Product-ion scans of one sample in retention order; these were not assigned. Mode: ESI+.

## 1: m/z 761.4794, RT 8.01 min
strong (>30%): 761.482
medium (5-30%): 87.048 103.079 133.090 147.102 149.122 173.153 177.108 213.115 239.119 268.094 274.179 331.225 717.468

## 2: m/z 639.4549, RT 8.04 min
strong (>30%): 331.222
medium (5-30%): 101.067 133.091 137.061 147.105 187.111 188.121 203.148 217.204 311.131 332.230 335.254 361.255 501.228

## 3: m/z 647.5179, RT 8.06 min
strong (>30%): 331.226 335.253
medium (5-30%): 133.085 165.093 186.137 195.076 332.229 333.206 333.238 336.252 365.201 528.334 541.296
weak (<5%): 197.137

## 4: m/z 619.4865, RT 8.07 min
strong (>30%): 307.220 335.256
medium (5-30%): 89.062 307.151 308.230 331.220 332.230 415.906 415.971 477.987 486.266 528.284 539.997 558.014

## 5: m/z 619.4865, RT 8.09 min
strong (>30%): 227.134 307.222 308.220 332.228 335.252
medium (5-30%): 309.241 311.204 336.260 339.282 393.966 477.985 486.264 540.005 617.387

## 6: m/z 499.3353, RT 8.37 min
strong (>30%): 499.340
medium (5-30%): 107.090 155.015 236.126 271.107 337.217 392.215 481.334
weak (<5%): 161.136 178.093 238.157 263.138 326.157 483.342

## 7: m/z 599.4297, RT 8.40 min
strong (>30%): 337.203
medium (5-30%): 148.006 187.082 193.084 221.113 319.187 320.194 321.095 322.109 325.212 338.202 338.259 583.383
weak (<5%): 87.041

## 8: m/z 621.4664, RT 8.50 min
strong (>30%): 337.227 621.462
medium (5-30%): 158.965 186.937 189.000 269.145 307.220 309.091 309.126 337.264 341.234 475.994 478.003 540.014

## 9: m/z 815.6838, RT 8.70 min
strong (>30%): 184.075
medium (5-30%): 87.049 89.065 103.084 133.089 158.092 159.140 172.117 177.112 191.132 205.149 208.000 213.112 359.231

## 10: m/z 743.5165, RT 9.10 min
strong (>30%): 89.063 133.090 147.102 177.116 191.130 205.143
medium (5-30%): 103.078 129.093 145.124 175.133 192.131 215.143 227.123 271.152

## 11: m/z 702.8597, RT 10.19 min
strong (>30%): 226.951
medium (5-30%): 137.060 158.966 159.138 186.125 191.129 202.031 205.145 213.109 294.939 362.921 389.250 430.912 447.287

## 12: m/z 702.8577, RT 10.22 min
strong (>30%): 226.951
medium (5-30%): 129.997 133.084 158.970 159.145 181.089 186.129 272.161 294.938 336.702 362.923 388.222 429.279 447.285

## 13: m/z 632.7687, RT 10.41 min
strong (>30%): 226.951
medium (5-30%): 117.095 156.992 158.967 193.081 234.086 303.172 351.224 362.908 362.937 371.186 419.345 430.914 630.515

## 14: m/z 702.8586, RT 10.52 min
strong (>30%): 226.951
medium (5-30%): 135.004 158.968 161.022 169.079 175.135 227.957 233.177 324.866 362.923 380.242 389.252 447.304 699.781

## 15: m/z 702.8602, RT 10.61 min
strong (>30%): 226.952
medium (5-30%): 144.106 158.964 177.111 205.146 233.169 331.206 362.926 380.253 389.261 447.293 448.293 563.388 679.462

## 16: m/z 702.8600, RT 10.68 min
strong (>30%): 226.955
medium (5-30%): 151.076 157.103 158.966 179.069 247.831 294.939 362.925 430.917 438.797 445.275 447.307 553.382 679.457

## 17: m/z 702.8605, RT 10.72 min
strong (>30%): 226.951
medium (5-30%): 117.091 158.962 191.134 262.145 362.922 389.252 409.268 409.760 447.306 448.292 505.330 621.406 679.466

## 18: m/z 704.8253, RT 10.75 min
strong (>30%): 226.953 362.926 430.915
medium (5-30%): 117.095 123.047 175.135 186.125 215.147 237.112 294.940 307.153 498.911 524.344 563.378

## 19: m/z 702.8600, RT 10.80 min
strong (>30%): 226.952 362.924
medium (5-30%): 133.092 157.125 158.967 191.129 227.952 294.934 363.935 389.254 430.908 438.203 447.285 621.409

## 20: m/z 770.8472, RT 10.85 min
strong (>30%): 226.952
medium (5-30%): 113.055 158.969 159.140 175.037 179.069 194.126 200.956 213.111 294.937 309.133 353.197 362.927 430.913

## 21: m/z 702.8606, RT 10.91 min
strong (>30%): 226.952
medium (5-30%): 158.965 181.080 227.958 233.173 260.940 294.939 362.931 389.235 430.915 447.293 467.306 505.337 563.384

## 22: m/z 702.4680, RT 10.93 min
strong (>30%): 226.950 362.923 430.908
medium (5-30%): 147.100 151.088 175.138 205.143 294.940 313.194 331.204 403.252 429.275 699.623 702.464

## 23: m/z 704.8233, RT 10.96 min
strong (>30%): 226.952 362.924 430.913
medium (5-30%): 158.971 200.953 227.957 229.001 233.174 294.939 389.244 409.264 447.287 498.898 701.524

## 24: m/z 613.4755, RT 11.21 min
strong (>30%): 613.468
medium (5-30%): 135.001 270.970
weak (<5%): 163.064 195.097 226.952 238.103 251.080 274.014 275.020 275.070 283.255 353.194 611.448

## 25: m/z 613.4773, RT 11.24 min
strong (>30%): 613.481
medium (5-30%): 135.008 270.981
weak (<5%): 81.081 121.068 158.963 205.043 209.079 226.948 253.142 255.230 283.243 307.223 333.242

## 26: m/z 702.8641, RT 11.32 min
strong (>30%): 226.951
medium (5-30%): 135.003 158.963 177.107 195.101 270.981 283.117 292.983 362.931 407.176 410.280 455.165 569.381 645.366

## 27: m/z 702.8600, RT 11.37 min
strong (>30%): 226.950
medium (5-30%): 123.044 132.986 158.967 237.133 294.928 362.923 430.910 699.638
weak (<5%): 199.100 298.015 351.216 355.163 700.638

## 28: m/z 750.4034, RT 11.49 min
strong (>30%): 709.381 710.389 711.378
medium (5-30%): 134.991 195.071 226.949 232.199 270.984 272.989 275.011 311.014 349.157 693.329 712.383

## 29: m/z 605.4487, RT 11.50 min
strong (>30%): 95.059 123.050 147.121 158.963 163.050 183.112 246.150 289.157 325.209 331.247 343.244 425.320 465.439 602.485

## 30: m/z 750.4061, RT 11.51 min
strong (>30%): 709.389 711.387
medium (5-30%): 132.990 213.115 216.921 226.954 242.928 257.141 271.025 396.209 467.806 686.660 710.407 712.382

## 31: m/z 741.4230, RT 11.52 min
strong (>30%): 605.456 606.462
medium (5-30%): 179.066 195.103 200.954 215.007 215.146 226.952 293.179 339.173 529.402 605.555 607.456 608.459

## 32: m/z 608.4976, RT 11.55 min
strong (>30%): 135.005 608.504
medium (5-30%): 90.984 145.031 197.083 200.955 268.947 270.980 283.267 303.226 306.271 605.451 606.391 606.450

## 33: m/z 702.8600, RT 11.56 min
strong (>30%): 226.952
medium (5-30%): 158.972 294.939 362.926 430.923
weak (<5%): 123.044 139.118 255.126 267.120 296.983 384.255 431.051 447.300 569.322

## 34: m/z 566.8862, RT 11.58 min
strong (>30%): 158.967 226.956
medium (5-30%): 90.983 125.021 135.000 230.997 277.147 282.281 312.315 321.134 355.150 379.123 395.232 395.276

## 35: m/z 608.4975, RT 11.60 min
strong (>30%): 608.502
medium (5-30%): 135.006 200.949 226.951 270.976 328.259
weak (<5%): 165.053 193.083 235.201 283.267 303.232 306.282 605.449 606.447

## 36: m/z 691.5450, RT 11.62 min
strong (>30%): 691.549
medium (5-30%): 226.951 231.061 235.127 353.018 353.264
weak (<5%): 115.082 179.114 187.051 197.088 277.178 329.248 394.201 424.887

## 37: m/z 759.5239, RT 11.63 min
strong (>30%): 691.554
medium (5-30%): 89.063 123.043 129.095 222.158 226.952 305.178 354.891 360.299 441.216 692.549 693.547 757.574 757.647

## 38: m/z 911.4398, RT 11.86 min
strong (>30%): 226.952
medium (5-30%): 135.008 158.964 177.112 245.077 280.218 294.935 362.929 379.164 430.916 432.922 486.237 502.923 571.292

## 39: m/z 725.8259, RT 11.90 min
strong (>30%): 685.431 686.435
medium (5-30%): 52.003 217.102 226.949 255.147 273.186 351.717 389.243 422.268 448.285 453.213 621.412 687.445

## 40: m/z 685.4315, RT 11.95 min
strong (>30%): 685.430
weak (<5%): 117.097 158.967 183.063 198.969 226.954 237.104 267.084 304.165 305.226 337.155 479.094 659.983 683.308

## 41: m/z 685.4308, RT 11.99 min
strong (>30%): 685.429

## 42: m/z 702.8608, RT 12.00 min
strong (>30%): 226.951
medium (5-30%): 135.010 158.963 161.137 179.077 225.069 231.063 235.133 312.160 323.177 346.993 362.927 395.027 447.305

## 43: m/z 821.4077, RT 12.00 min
strong (>30%): 685.424
medium (5-30%): 133.091 136.086 147.001 211.095 226.954 242.931 270.974 406.231 455.310 544.327 685.316 686.424 687.446

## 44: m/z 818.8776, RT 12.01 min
strong (>30%): 685.430 686.434
medium (5-30%): 158.964 175.138 190.973 226.952 245.037 270.984 294.937 317.102 401.275 474.937 563.808 624.812

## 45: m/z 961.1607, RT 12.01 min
strong (>30%): 226.949 294.938 295.147
medium (5-30%): 195.096 294.117 296.154 297.123 298.967 349.250 366.923 367.153 599.003 647.203 686.400

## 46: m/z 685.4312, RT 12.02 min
strong (>30%): 685.429

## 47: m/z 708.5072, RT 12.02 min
strong (>30%): 495.259 551.325 607.389 608.387 663.445 664.454
medium (5-30%): 135.002 226.948 439.199 496.265 552.330 553.327 609.381 665.464

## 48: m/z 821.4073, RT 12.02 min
strong (>30%): 685.429 686.431
medium (5-30%): 103.083 135.009 157.080 158.968 202.137 438.791 687.435
weak (<5%): 191.135 199.128 254.982 256.961 334.209

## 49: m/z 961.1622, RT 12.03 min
strong (>30%): 226.951 294.935 295.148
medium (5-30%): 158.972 186.130 269.895 293.167 295.113 296.152 296.197 297.128 685.439 686.430 687.442

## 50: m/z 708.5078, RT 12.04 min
strong (>30%): 495.262 496.262 551.323 552.335 607.388 608.388 663.445
medium (5-30%): 90.981 226.953 279.119 553.326 609.406 664.443 665.453

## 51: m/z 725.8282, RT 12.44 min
strong (>30%): 685.436 686.435
medium (5-30%): 107.067 139.075 200.949 211.105 233.170 269.143 370.171 505.339 523.249 685.300 686.367 687.425

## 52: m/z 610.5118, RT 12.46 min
strong (>30%): 610.514
medium (5-30%): 123.043 135.005 158.967 195.100 197.074 200.951 267.123 270.980 273.039 283.264 323.136 607.454 608.467

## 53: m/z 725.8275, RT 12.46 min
strong (>30%): 685.433 686.438
medium (5-30%): 133.088 137.061 226.950 685.357 687.449
weak (<5%): 255.121 387.059 407.208 421.208 447.291 455.079 468.800

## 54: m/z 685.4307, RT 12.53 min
strong (>30%): 685.432
weak (<5%): 132.991 137.065 158.966 166.061 177.053 237.112 321.134 325.167 355.165 377.229 381.221 479.207 683.606

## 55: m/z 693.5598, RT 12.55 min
strong (>30%): 693.564
medium (5-30%): 173.019 191.065 223.127 226.947 227.961 249.106 418.994 461.258 522.359 559.501 605.192 690.457 691.340

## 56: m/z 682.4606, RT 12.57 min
strong (>30%): 118.078 224.030 226.957 251.121 270.977 339.262 345.143 352.185 365.186 377.294 394.267 476.874 481.093 571.206

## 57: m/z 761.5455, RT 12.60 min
strong (>30%): 693.565 694.566
medium (5-30%): 177.140 181.087 200.951 226.954 269.988 284.992 287.085 353.261 480.281 694.509 695.573 737.498

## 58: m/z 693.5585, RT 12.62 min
strong (>30%): 693.561
medium (5-30%): 353.268
weak (<5%): 193.085 204.070 226.951 230.989 235.130 253.141 321.134 331.190 351.173 363.285 423.168 691.452

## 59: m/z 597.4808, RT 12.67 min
strong (>30%): 597.481
medium (5-30%): 135.084 155.071 158.969 160.038 177.055 187.035 191.064 221.111 226.958 237.101 255.151 295.142 409.217

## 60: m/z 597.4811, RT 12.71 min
strong (>30%): 597.486
medium (5-30%): 158.965
weak (<5%): 90.978 132.990 135.009 161.017 209.081 220.100 226.949 235.137 295.151 312.324 324.148 327.221

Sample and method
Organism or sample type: Mus musculus
Acquired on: maXis 4G
Preparation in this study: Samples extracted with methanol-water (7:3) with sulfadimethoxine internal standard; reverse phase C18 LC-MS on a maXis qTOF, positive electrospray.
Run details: time: time point 3; material: feces; extract: methanol-water (7:3); treatment: glycocholic acid gavage
Data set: Bile acids gavage experiment
Repository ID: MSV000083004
